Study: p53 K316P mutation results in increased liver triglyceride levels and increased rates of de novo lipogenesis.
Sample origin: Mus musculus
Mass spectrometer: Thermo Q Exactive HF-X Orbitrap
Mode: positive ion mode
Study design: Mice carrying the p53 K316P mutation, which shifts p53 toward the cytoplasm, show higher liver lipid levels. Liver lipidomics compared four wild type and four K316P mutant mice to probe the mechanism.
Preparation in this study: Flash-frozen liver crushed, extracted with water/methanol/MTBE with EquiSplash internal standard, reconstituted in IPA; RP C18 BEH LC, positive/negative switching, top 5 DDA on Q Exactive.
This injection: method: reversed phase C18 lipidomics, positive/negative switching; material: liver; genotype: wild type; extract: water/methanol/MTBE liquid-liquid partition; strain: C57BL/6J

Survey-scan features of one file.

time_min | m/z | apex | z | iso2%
0.96 | 782.5692 | 1.9e6 | - | -
0.96 | 806.5699 | 1.5e6 | 1 | -
1.12 | 291.0698 | 7.2e6 | - | -
1.12 | 440.1386 | 1.8e6 | - | -
1.12 | 365.1054 | 1.4e6 | - | -
1.12 | 527.1581 | 8.7e5 | - | -
1.14 | 462.2672 | 8.1e6 | 1 | -
1.14 | 456.1127 | 5.2e6 | 1 | 7
1.14 | 204.1231 | 3.8e6 | 1 | -
1.14 | 480.2779 | 3.3e6 | 1 | -
1.14 | 258.1101 | 2.7e6 | - | -
1.14 | 308.0475 | 1.3e6 | - | -
1.14 | 460.3787 | 1.0e6 | 1 | -
1.14 | 498.2885 | 9.0e5 | 1 | -
1.14 | 280.0914 | 8.3e5 | - | -
1.14 | 533.3253 | 7.7e5 | - | -
1.14 | 292.2018 | 7.0e5 | - | -
1.14 | 218.1387 | 6.6e5 | - | -
1.14 | 365.2775 | 6.4e5 | - | -
1.14 | 230.0958 | 6.3e5 | - | -
1.14 | 496.2726 | 6.3e5 | - | -
1.14 | 248.1491 | 5.1e5 | - | -
1.14 | 446.3629 | 4.9e5 | - | -
1.14 | 560.2631 | 4.6e5 | - | -
1.14 | 516.2992 | 4.2e5 | - | -
1.16 | 296.0660 | 2.0e6 | - | -
1.16 | 554.2551 | 1.4e6 | 1 | -
1.16 | 430.3681 | 1.3e6 | 1 | -
1.16 | 538.2811 | 1.1e6 | 1 | -
1.16 | 266.1363 | 1.1e6 | - | -
1.16 | 282.1103 | 1.1e6 | - | -
1.16 | 232.1544 | 1.0e6 | - | -
1.16 | 576.2374 | 7.7e5 | - | -
1.16 | 432.3840 | 7.0e5 | - | -
1.16 | 225.0999 | 6.9e5 | - | -
1.16 | 219.0265 | 5.8e5 | - | -
1.16 | 210.1101 | 5.7e5 | - | -
1.16 | 458.3630 | 5.0e5 | - | -
1.16 | 246.1700 | 4.9e5 | - | -
1.16 | 248.1257 | 4.9e5 | - | -
1.16 | 201.9338 | 4.8e5 | - | -
1.16 | 592.2107 | 4.6e5 | - | -
1.16 | 260.1857 | 4.2e5 | - | -
1.16 | 261.1309 | 4.1e5 | - | -
1.16 | 895.7140 | 3.9e5 | - | -
1.16 | 382.2195 | 3.8e5 | - | -
1.19 | 367.1984 | 5.9e5 | - | -
1.19 | 264.0997 | 4.5e5 | - | -
1.19 | 353.1837 | 4.3e5 | - | -
1.19 | 321.1308 | 4.2e5 | - | -
1.19 | 893.6992 | 3.8e5 | - | -
1.21 | 398.1940 | 5.7e5 | - | -
1.21 | 209.2012 | 4.2e5 | - | -
1.23 | 537.3306 | 3.2e6 | 1 | -
1.23 | 464.2834 | 1.7e6 | 1 | -
1.23 | 446.3995 | 1.3e6 | 1 | -
1.23 | 523.3155 | 1.3e6 | 1 | -
1.23 | 444.3835 | 1.3e6 | 1 | -
1.23 | 564.3413 | 6.8e5 | - | -
1.23 | 521.3011 | 6.1e5 | - | -
1.23 | 507.3408 | 5.6e5 | - | -
1.23 | 337.1048 | 5.5e5 | - | -
1.23 | 519.3408 | 5.1e5 | - | -
1.23 | 553.3256 | 4.6e5 | - | -
1.23 | 400.2096 | 4.6e5 | - | -
1.23 | 396.1784 | 4.6e5 | - | -
1.23 | 509.3001 | 4.6e5 | - | -
1.23 | 288.2169 | 4.4e5 | - | -
1.23 | 565.3245 | 4.3e5 | - | -
1.26 | 366.2042 | 8.1e6 | 1 | 6
1.26 | 384.2147 | 1.9e6 | 1 | -
1.26 | 307.2378 | 1.4e6 | 1 | -
1.26 | 535.3151 | 1.3e6 | 1 | -
1.26 | 521.3565 | 1.2e6 | - | -
1.26 | 368.2396 | 1.1e6 | 1 | -
1.26 | 567.3415 | 6.6e5 | - | -
1.26 | 569.3570 | 6.4e5 | - | -
1.26 | 578.3580 | 5.9e5 | - | -
1.26 | 536.3473 | 5.9e5 | 1 | -
1.26 | 579.3399 | 5.3e5 | - | -
1.26 | 561.3303 | 5.2e5 | - | -
1.26 | 593.3558 | 4.9e5 | - | -
1.26 | 346.2524 | 4.9e5 | - | -
1.26 | 362.1728 | 4.8e5 | - | -
1.26 | 340.1885 | 4.7e5 | - | -
1.26 | 575.3457 | 4.7e5 | - | -
1.26 | 555.3411 | 4.6e5 | - | -
1.26 | 305.2221 | 4.0e5 | - | -
1.26 | 534.3329 | 3.9e5 | - | -
1.28 | 368.2199 | 8.1e6 | 1 | 7
1.28 | 382.1990 | 2.7e6 | 1 | -
1.28 | 395.2306 | 2.3e6 | 1 | -
1.28 | 539.3466 | 2.2e6 | 1 | -
1.28 | 366.2242 | 1.6e6 | - | -
1.28 | 380.1833 | 1.6e6 | 1 | -
1.28 | 617.3215 | 1.5e6 | 1 | -
1.28 | 493.3046 | 1.1e6 | 1 | -
1.28 | 525.3305 | 1.1e6 | 1 | -
1.28 | 549.3305 | 1.0e6 | 1 | -
1.28 | 381.2512 | 9.2e5 | 1 | -
1.28 | 563.3461 | 8.5e5 | - | -
1.28 | 581.3568 | 7.1e5 | 1 | -
1.28 | 547.3147 | 5.6e5 | - | -
1.28 | 583.3722 | 5.1e5 | - | -
1.28 | 421.1922 | 5.0e5 | - | -
1.28 | 577.3606 | 4.9e5 | - | -
1.28 | 481.3042 | 4.3e5 | - | -
1.28 | 409.2824 | 4.2e5 | - | -
1.28 | 324.2152 | 4.2e5 | - | -
1.28 | 342.2042 | 4.1e5 | - | -
1.28 | 595.3719 | 4.1e5 | - | -
1.28 | 511.3150 | 4.1e5 | - | -
1.28 | 608.5360 | 4.0e5 | - | -
1.28 | 677.4501 | 3.9e5 | - | -
1.30 | 348.1935 | 5.4e6 | 1 | -
1.30 | 519.3198 | 2.4e6 | 1 | -
1.30 | 364.1884 | 2.3e6 | 1 | -
1.30 | 507.3200 | 1.8e6 | - | -
1.30 | 505.3044 | 1.4e6 | 1 | -
1.30 | 346.1778 | 1.3e6 | 1 | -
1.30 | 551.3465 | 1.3e6 | 1 | -
1.30 | 495.3198 | 9.9e5 | 1 | -
1.30 | 322.1777 | 9.8e5 | - | -
1.30 | 364.2088 | 7.7e5 | - | -
1.30 | 491.2887 | 5.8e5 | - | -
1.30 | 533.3360 | 5.4e5 | - | -
1.30 | 386.2305 | 5.3e5 | - | -
1.30 | 393.2146 | 4.6e5 | - | -
1.32 | 521.3352 | 3.1e6 | 1 | -
1.32 | 324.1934 | 1.5e6 | 1 | -
1.32 | 553.3618 | 9.3e5 | 1 | -
1.32 | 535.3510 | 6.7e5 | - | -
1.32 | 491.3248 | 4.5e5 | - | -
1.35 | 565.3623 | 9.2e5 | 1 | -
1.35 | 370.2558 | 4.5e5 | - | -
1.35 | 278.1517 | 4.1e5 | - | -
1.35 | 567.3770 | 3.9e5 | - | -
1.37 | 350.2093 | 1.0e7 | 1 | 7
1.37 | 370.2355 | 2.9e6 | 1 | -
1.37 | 379.2567 | 1.6e6 | 1 | -
1.37 | 326.2091 | 1.2e6 | - | -
1.37 | 326.2313 | 6.6e5 | - | -
1.37 | 508.3236 | 6.3e5 | - | -
1.37 | 354.2222 | 4.7e5 | - | -
1.37 | 280.1672 | 4.0e5 | - | -
1.39 | 453.1673 | 2.7e7 | 1 | 6
1.39 | 352.2456 | 8.8e6 | 1 | -
1.39 | 350.2298 | 7.1e6 | 1 | 97
1.39 | 332.2195 | 6.5e6 | 1 | -
1.39 | 348.2137 | 1.8e6 | 1 | -
1.39 | 523.3724 | 1.2e6 | - | -
1.39 | 291.1954 | 1.1e6 | - | -
1.39 | 306.2042 | 1.1e6 | 1 | -
1.39 | 469.1624 | 8.4e5 | 1 | -
1.39 | 481.3640 | 7.0e5 | 1 | -
1.39 | 264.1936 | 6.5e5 | - | -
1.39 | 320.2196 | 6.3e5 | - | -
1.39 | 330.2637 | 5.4e5 | - | -
1.39 | 503.3226 | 4.8e5 | - | -
1.39 | 240.1957 | 4.8e5 | - | -
1.39 | 328.2481 | 4.8e5 | - | -
1.39 | 322.1995 | 4.1e5 | - | -
1.39 | 551.4033 | 3.9e5 | 1 | -
1.41 | 354.2614 | 5.8e6 | 1 | 4
1.41 | 310.2365 | 3.8e6 | - | -
1.41 | 308.2202 | 3.6e6 | 1 | -
1.41 | 503.3455 | 2.1e6 | 1 | 30
1.41 | 275.2006 | 1.8e6 | 1 | -
1.41 | 330.2039 | 1.0e6 | - | -
1.41 | 477.3301 | 7.6e5 | - | -
1.41 | 463.3656 | 7.0e5 | - | -
1.41 | 262.1778 | 6.9e5 | - | -
1.41 | 478.3837 | 5.0e5 | - | -
1.41 | 316.2478 | 4.7e5 | - | -
1.41 | 218.6871 | 4.4e5 | - | -
1.41 | 560.0788 | 4.4e5 | - | -
1.41 | 533.3566 | 3.8e5 | - | -
1.44 | 509.3352 | 1.2e6 | 1 | -
1.44 | 547.3720 | 5.6e5 | - | -
1.45 | 479.3456 | 9.6e5 | 1 | -
1.45 | 489.3310 | 8.4e5 | - | -
1.45 | 509.3569 | 5.8e5 | - | -
1.45 | 524.3749 | 4.6e5 | - | -
1.45 | 488.3003 | 4.3e5 | - | -
1.48 | 493.3611 | 2.3e6 | - | -
1.48 | 758.5689 | 1.7e6 | 1 | -
1.48 | 523.3508 | 1.4e6 | 1 | -
1.48 | 477.3813 | 1.3e6 | - | -
1.48 | 782.5685 | 8.8e5 | 1 | -
1.48 | 535.3721 | 7.9e5 | 1 | -
1.48 | 460.2695 | 7.2e5 | 1 | -
1.48 | 786.5997 | 6.7e5 | 1 | -
1.48 | 433.2416 | 5.7e5 | - | -
1.48 | 806.5690 | 5.2e5 | 1 | -
1.48 | 226.2165 | 4.9e5 | - | -
1.48 | 492.3487 | 4.6e5 | - | -
1.48 | 810.6000 | 4.5e5 | 1 | -
1.48 | 784.5826 | 4.1e5 | - | -
1.49 | 334.2351 | 1.7e7 | 1 | -
1.49 | 295.2267 | 3.6e6 | 1 | -
